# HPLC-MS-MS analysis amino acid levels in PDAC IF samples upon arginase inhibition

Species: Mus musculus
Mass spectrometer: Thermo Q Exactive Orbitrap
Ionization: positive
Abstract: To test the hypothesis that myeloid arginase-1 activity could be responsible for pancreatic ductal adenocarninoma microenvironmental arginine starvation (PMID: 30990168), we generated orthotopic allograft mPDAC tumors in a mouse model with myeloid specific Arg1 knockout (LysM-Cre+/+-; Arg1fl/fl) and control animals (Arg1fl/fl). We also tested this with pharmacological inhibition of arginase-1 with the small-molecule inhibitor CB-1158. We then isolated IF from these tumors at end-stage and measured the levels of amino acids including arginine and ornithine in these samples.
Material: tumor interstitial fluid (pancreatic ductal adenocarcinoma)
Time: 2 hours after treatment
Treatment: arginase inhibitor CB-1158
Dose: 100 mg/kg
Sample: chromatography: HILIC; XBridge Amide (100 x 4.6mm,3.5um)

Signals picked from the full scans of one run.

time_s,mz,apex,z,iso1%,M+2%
768,184.082,3.6e4,-,-,-
770,79.990,7.5e5,-,-,-
771,122.080,5.6e4,-,-,-
774,184.064,3.1e4,-,-,-
776,193.154,1.1e5,-,-,-
776,159.149,8.0e4,-,-,-
776,139.123,4.7e4,-,-,-
776,146.159,4.4e4,-,-,-
777,175.144,6.3e5,1,8,-
777,262.050,4.1e4,-,-,-
779,140.103,1.1e5,-,-,-
783,201.964,3.8e4,-,-,-
783,181.036,2.8e4,-,-,-
785,262.981,3.8e4,-,-,-
789,298.187,5.0e4,-,-,-
792,117.113,1.7e5,-,-,-
792,218.984,2.7e4,-,-,-
794,119.118,4.0e4,-,-,-
795,146.159,3.8e4,-,-,-
795,367.093,2.6e4,-,-,-
797,473.264,4.3e4,-,-,-
801,140.103,4.8e4,-,-,-
806,142.948,5.7e4,-,-,-
808,206.151,9.0e4,2,31,-
808,180.904,4.7e4,-,-,-
809,122.102,3.3e4,-,-,-
809,132.107,2.8e4,-,-,-
811,274.274,3.3e4,-,-,-
814,79.990,7.9e5,-,-,-
815,123.055,7.0e5,-,-,-
821,123.055,6.5e5,-,-,-
836,122.102,2.8e4,-,-,-
836,181.036,2.8e4,-,-,-
838,146.171,6.2e4,-,-,-
839,372.346,6.4e4,-,-,-
841,155.087,8.0e4,-,-,-
841,302.243,5.2e4,-,-,-
844,346.331,3.5e5,-,-,-
844,153.090,2.2e5,-,-,-
844,374.362,2.9e4,-,-,-
